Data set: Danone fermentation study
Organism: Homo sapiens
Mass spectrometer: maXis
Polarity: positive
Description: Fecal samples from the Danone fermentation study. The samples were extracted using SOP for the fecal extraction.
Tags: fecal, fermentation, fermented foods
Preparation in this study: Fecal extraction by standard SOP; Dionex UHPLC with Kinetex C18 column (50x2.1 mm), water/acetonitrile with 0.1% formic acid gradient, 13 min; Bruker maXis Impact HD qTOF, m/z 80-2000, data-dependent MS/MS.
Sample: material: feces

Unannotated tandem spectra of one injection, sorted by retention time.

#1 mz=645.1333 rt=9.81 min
strong (>30%): 247.831 117.090 563.378 447.289 389.250 81.030 621.416 496.330 505.339 267.177 99.079 467.309 186.122 302.209 233.173 525.349 325.217 305.868

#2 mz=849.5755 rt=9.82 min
strong (>30%): 849.575 847.104 847.604
medium (5-30%): 847.250 157.120 826.578 846.589 175.129 847.906 233.169 177.119 365.138
weak (<5%): 845.577 797.529 846.919 846.244 845.085 776.542

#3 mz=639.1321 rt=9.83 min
strong (>30%): 389.253 447.289 409.262 186.124 247.831 175.133 117.090 81.031 637.179 157.122 505.327 496.330 467.308 438.284 331.211 233.172 380.250 563.378

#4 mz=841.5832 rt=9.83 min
strong (>30%): 841.585
medium (5-30%): 839.933 783.541 99.079 784.214 117.089 783.874 795.545 206.139 784.556 81.028 796.537 157.123 525.349 554.873
weak (<5%): 554.381 583.395 467.313

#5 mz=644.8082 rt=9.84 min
strong (>30%): 267.181 117.091 447.293 563.382 186.124 438.291 325.217 621.413 247.832 175.133 496.334 380.243 81.029 157.119 306.203 313.198 409.268 233.171

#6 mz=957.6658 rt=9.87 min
strong (>30%): 957.670 87.043 621.419 563.376 679.460 937.143 117.089 737.499 937.633 505.340 795.545 936.645 853.582
medium (5-30%): 911.630 955.704 738.504 796.550 447.293

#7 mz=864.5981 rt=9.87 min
strong (>30%): 864.595
medium (5-30%): 862.620 862.119 860.911 861.597 860.570 235.158 787.037 861.545
weak (<5%): 137.110 447.297 862.280 99.077 311.805 207.117 337.102 841.907 861.264

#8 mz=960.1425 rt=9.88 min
strong (>30%): 960.143 958.187
medium (5-30%): 957.669 957.160 87.043 937.138 795.542 621.418 737.501
weak (<5%): 679.465 505.338 117.091 853.585 936.646 563.376 956.206 447.291 389.251

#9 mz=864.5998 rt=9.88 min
strong (>30%): 864.601
medium (5-30%): 862.120 862.622 860.916 861.600 157.120 860.589 861.268 117.088 215.160 87.043 860.230 853.574 842.235 115.077
weak (<5%): 844.079 255.229 841.567

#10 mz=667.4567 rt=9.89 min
strong (>30%): 667.452
medium (5-30%): 365.132 247.829 117.088 467.299 186.123 664.481 233.172 175.130 648.107 665.944 664.443 665.521 101.070 505.321 665.348 665.811 159.142

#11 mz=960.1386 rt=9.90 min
strong (>30%): 960.143 958.180
medium (5-30%): 957.165 957.666 87.043
weak (<5%): 117.090 937.140 99.078 679.462 936.635 795.538 956.212 447.291 737.498 621.421 937.638 956.705 157.123

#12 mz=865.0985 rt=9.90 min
strong (>30%): 865.097
medium (5-30%): 862.117 861.256 862.619 863.575 860.918 87.044 861.592 863.118 842.246 203.127 255.233 861.915
weak (<5%): 860.596 207.126 489.313 578.348 588.019

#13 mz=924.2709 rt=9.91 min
strong (>30%): 922.012 371.100 355.069 299.063 372.100
medium (5-30%): 356.069 445.120 429.092 285.009 359.030 446.123 225.045 357.064 360.026 789.988 223.061 300.062 281.049

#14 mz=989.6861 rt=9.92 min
strong (>30%): 989.687
medium (5-30%): 987.724 987.203 986.700 960.670 115.076 988.179 986.658
weak (<5%): 175.133 959.640 986.268 338.107 429.281 563.365 679.468 339.103 961.168 87.047

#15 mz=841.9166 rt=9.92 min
strong (>30%): 841.916
medium (5-30%): 840.260 839.930 783.870 784.213 838.278
weak (<5%): 99.078 838.611 784.538 496.335 175.132 838.661 838.942 525.344 87.042 554.373 795.537 467.307

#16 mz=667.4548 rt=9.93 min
strong (>30%): 667.456
medium (5-30%): 117.090 665.799 244.166 664.469 215.145 186.128
weak (<5%): 438.287 621.417 273.175 365.137 248.161 389.253 81.030 380.238 99.078 101.069 665.122

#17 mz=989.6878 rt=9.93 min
strong (>30%): 989.688
medium (5-30%): 987.710 987.207
weak (<5%): 986.700 175.130 986.169 563.376 115.072 389.250 960.660 621.423 337.099 987.772 117.091 795.549 985.675 841.580 679.465

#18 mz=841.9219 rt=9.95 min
strong (>30%): 841.919
medium (5-30%): 840.265 783.874 839.925 784.209 783.542 838.638 784.541 117.089
weak (<5%): 554.370 233.174 839.640 505.337 670.457 677.507 383.260 525.347 839.590

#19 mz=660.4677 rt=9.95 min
strong (>30%): 117.090 657.781 244.165 215.146 467.305 563.375
medium (5-30%): 387.241 437.282 409.271 658.111 658.455 247.826 503.323 657.442 267.173 233.178 660.466 658.533

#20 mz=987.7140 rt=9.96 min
strong (>30%): 987.713 679.464 737.501 986.199 984.730 795.543
medium (5-30%): 680.472 503.316 796.557 99.078 621.411 969.676 87.043 445.276 175.132 313.206 563.376 623.429

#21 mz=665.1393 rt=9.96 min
strong (>30%): 305.872 663.471 247.832 175.133 117.091 267.178 621.413 186.122 244.169 380.250 505.330 99.080 371.242 215.148 273.194 409.265 313.205 267.847

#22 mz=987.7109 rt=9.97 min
strong (>30%): 987.717 986.196
medium (5-30%): 621.424 447.289 737.510 853.581 679.457 795.544 985.716 117.090 175.128 302.217 87.043 157.104 619.400 387.228 738.507 545.360

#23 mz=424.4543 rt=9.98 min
strong (>30%): 424.450
weak (<5%): 422.232 200.206 172.170 256.264 365.135 243.112 165.057 282.282 354.964 379.186 242.276 141.161 195.118 271.110 284.293 371.137 408.373

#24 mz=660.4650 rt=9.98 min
strong (>30%): 117.091 175.134 247.831 273.185 81.030 186.123 438.286 657.438 331.210 244.164 267.176 302.208 467.310 389.245 657.775 658.109 286.860 409.261

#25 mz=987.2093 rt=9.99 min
strong (>30%): 987.214 853.595
medium (5-30%): 117.089 795.552 911.635 87.044 505.340 985.219 621.428 737.513 175.134 622.414 677.435 99.079 563.372 679.477 447.293 909.593

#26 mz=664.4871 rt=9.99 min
strong (>30%): 267.180 244.168 233.177 215.144 563.376 117.092 409.270 389.259 81.029 447.289 175.133 505.334 305.873 621.415 99.078 157.121 273.190 287.192

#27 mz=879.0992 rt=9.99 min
strong (>30%): 879.100 876.122
medium (5-30%): 876.621 877.117 856.598 157.124 87.043 875.121 875.259 175.132 856.099 115.072 293.213 612.415 99.078 875.595 877.223 389.258

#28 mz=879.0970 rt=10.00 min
strong (>30%): 879.097 876.614 876.117
medium (5-30%): 877.126 875.116 856.087 117.089 157.123 855.610 115.073 875.612 876.958 101.094 795.534 411.269
weak (<5%): 845.074 877.302 640.912

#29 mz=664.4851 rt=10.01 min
strong (>30%): 117.091 325.218 267.179 389.253 505.336 621.419 305.873 81.031 247.831 186.123 175.130 467.313 447.297 563.376 233.174 438.283 215.141 248.165

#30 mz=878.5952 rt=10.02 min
strong (>30%): 878.594 876.616 874.602
medium (5-30%): 876.122 856.094 875.619 856.600 874.117 855.571 875.109 217.106 157.123 554.353 152.982 612.422 261.715 679.466 737.489

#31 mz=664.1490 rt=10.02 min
strong (>30%): 117.089 186.125 175.132 447.294 267.178 233.174 302.206 505.333 325.218 305.873 81.029 99.081 621.416 409.266 87.044 331.210 389.251 438.288

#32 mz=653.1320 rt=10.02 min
strong (>30%): 337.105
medium (5-30%): 338.109 651.554 117.091 137.108 99.082 108.086
weak (<5%): 649.448 215.152 447.291 175.132 233.180 195.806 339.109 651.445 81.032 87.041 545.373

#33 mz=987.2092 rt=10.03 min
strong (>30%): 987.211 87.044
medium (5-30%): 737.500 679.457 795.543 984.732 853.589 621.419 911.630 985.227 505.331 563.373 117.090 966.161 99.078 796.545 969.684 175.133

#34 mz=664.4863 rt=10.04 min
strong (>30%): 117.090 175.132 247.832 467.309 438.286 505.337 621.421 305.874 186.123 496.329 447.291 563.378 101.095
medium (5-30%): 380.247 81.030 215.145 267.174 244.166

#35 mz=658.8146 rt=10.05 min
strong (>30%): 117.091 467.309 175.132 438.288 389.253 447.288 409.267 87.042 273.187 267.177 99.079 186.120 505.335 467.813 244.168 496.327 380.244
medium (5-30%): 563.378

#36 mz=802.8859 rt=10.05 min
strong (>30%): 802.881
medium (5-30%): 800.553 800.882 801.218 799.226 87.042 784.209 117.090 783.896 799.606 800.636 487.301 505.336 101.070 475.280 175.130 667.460 337.101

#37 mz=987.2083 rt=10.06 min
strong (>30%): 987.207
medium (5-30%): 679.459 737.506 621.422 87.043 795.535 966.161 175.132 911.627 563.377 984.728 505.336 853.578 965.655 966.686 854.595 796.552 117.089

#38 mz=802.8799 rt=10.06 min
strong (>30%): 802.879 801.227 87.043
medium (5-30%): 800.541 800.883 117.089 783.545 101.094 798.893 784.205 799.236 186.123 783.886 258.165 799.394 799.573 801.034 393.237

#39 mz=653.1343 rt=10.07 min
strong (>30%): 337.104
medium (5-30%): 338.108
weak (<5%): 108.084 651.447 166.124 175.131 215.143 117.092 195.805 87.043 99.077 651.546 447.287 137.103 233.174 101.095 650.508 317.885

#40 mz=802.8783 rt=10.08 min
strong (>30%): 802.877 800.557 801.225
medium (5-30%): 800.885 87.044 783.540 783.874 800.248 353.896 799.232 799.591 117.088 545.366 800.024 99.081 799.921
weak (<5%): 784.215 799.545

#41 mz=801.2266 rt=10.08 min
strong (>30%): 801.229 87.043 117.088 203.127 799.614 175.135 799.552 765.504 783.538 797.607
medium (5-30%): 261.167 229.144 799.230 784.225 690.505 510.327 185.116 783.867

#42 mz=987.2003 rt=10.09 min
strong (>30%): 987.207
medium (5-30%): 87.043 679.462 795.543 984.727 853.592 447.294 737.501 621.417 505.333 984.202 965.657 622.428 966.165 983.697 911.629 966.657 563.375

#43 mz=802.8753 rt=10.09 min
strong (>30%): 802.874 800.885 801.223
medium (5-30%): 800.560 87.043 784.220 783.874 117.087 799.573 783.530 244.166 800.028 315.205 255.156 429.277 667.786 799.265 799.894

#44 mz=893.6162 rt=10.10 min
strong (>30%): 893.621
medium (5-30%): 891.130 87.042 891.640 841.912 842.248 157.119 892.061 655.445 841.546 117.091
weak (<5%): 862.768 81.031 286.198 814.521 891.718 199.169 723.526

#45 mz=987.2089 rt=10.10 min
strong (>30%): 987.206
medium (5-30%): 679.460 87.043 737.499 563.380 795.534 117.090 853.586 965.664 966.160 621.418 966.658 505.329 447.291 99.078 984.704 680.459 985.227

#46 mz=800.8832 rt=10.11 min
strong (>30%): 800.887 87.043 117.089
medium (5-30%): 798.887 157.122 786.869 175.134 229.132 729.835 357.191 331.226 798.053 783.890 186.126 200.126 799.215 385.191 797.577

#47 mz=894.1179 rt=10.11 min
strong (>30%): 894.124
medium (5-30%): 891.152 841.925 892.147 891.652 117.090 452.790 456.326 783.875 841.570 258.173 157.121
weak (<5%): 81.035 337.108 243.858 384.266 723.524 849.882

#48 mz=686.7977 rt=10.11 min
strong (>30%): 667.788 667.450
medium (5-30%): 668.119 668.454 683.948 684.547 684.452 313.195 666.776 683.538 163.068 409.780 683.643 259.179 682.074 345.104 175.133 385.234

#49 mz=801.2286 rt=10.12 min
strong (>30%): 87.043 801.225 799.585 799.615 798.902 799.239 783.884 186.122 117.088 305.872 487.310
medium (5-30%): 175.132 797.603 157.101 233.176 255.153 429.280 797.520

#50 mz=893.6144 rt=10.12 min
strong (>30%): 893.624
medium (5-30%): 891.130 891.642 117.092 841.912 841.575 99.079 235.161 583.912 157.125 321.697 447.280 203.128 719.495 331.249 783.193 233.165
weak (<5%): 889.704

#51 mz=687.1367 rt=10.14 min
strong (>30%): 685.437 687.140
medium (5-30%): 684.814 667.450 186.121 685.351 667.799 685.128 683.442 117.091 683.964 273.190 329.196 685.539 389.249 679.456 255.226 684.373

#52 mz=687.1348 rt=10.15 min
strong (>30%): 685.435 687.140
medium (5-30%): 117.090 667.455 667.780 683.439 267.180 175.132 99.082 684.849 684.951 247.157 313.196 466.306 684.465 685.308 668.467 685.593

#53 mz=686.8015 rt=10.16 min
strong (>30%): 686.802
medium (5-30%): 685.146 175.131 244.166 247.829 667.456 679.471 186.122 684.473 228.816 305.872 668.125
weak (<5%): 684.806 215.149 313.200 87.041 273.187 683.969

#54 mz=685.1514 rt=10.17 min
strong (>30%): 685.156 683.448 157.117 117.090 186.123 175.135 87.043 503.312 662.447 233.176 324.875 621.421 680.136 681.442 203.126 206.139 248.188 680.458

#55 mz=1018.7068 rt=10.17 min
strong (>30%): 1018.707
medium (5-30%): 1016.737 1016.224 1015.728 1015.213 990.691 186.116 115.073 989.702
weak (<5%): 1015.396 990.189 313.202 1017.159 233.142 233.179 851.564 737.510 411.287

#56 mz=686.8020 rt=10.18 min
strong (>30%): 686.802
medium (5-30%): 685.146 267.179 305.877 81.030
weak (<5%): 684.480 117.090 679.475 215.143 186.123 667.791 175.132 244.164 99.080 438.294 389.255 286.861 621.420

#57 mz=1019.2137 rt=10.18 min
strong (>30%): 1019.208 1017.698
medium (5-30%): 1016.736 1016.242 1015.702 1015.221 1017.231 389.255 1017.551 990.198 87.047 545.369 989.657
weak (<5%): 990.702 854.602 795.542 375.270 738.524

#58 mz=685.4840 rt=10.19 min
strong (>30%): 186.125 175.135 117.089 267.175 683.449 87.043 215.148 233.170 305.872 467.320 438.280 505.335 545.367 679.444 81.030 563.372 363.916
medium (5-30%): 683.515

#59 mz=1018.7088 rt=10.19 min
strong (>30%): 1018.706
medium (5-30%): 1016.227 1016.729 1015.738 1015.199
weak (<5%): 87.041 447.290 1015.678 387.235 563.376 995.191 175.133 506.340 255.152 853.576 989.687 337.113 989.220

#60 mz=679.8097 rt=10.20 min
strong (>30%): 365.135 337.105
medium (5-30%): 366.139 677.410 677.475 338.107 676.785 117.091 631.402 677.121 244.165 87.043
weak (<5%): 677.570 389.250 302.708 439.203 466.301 367.151
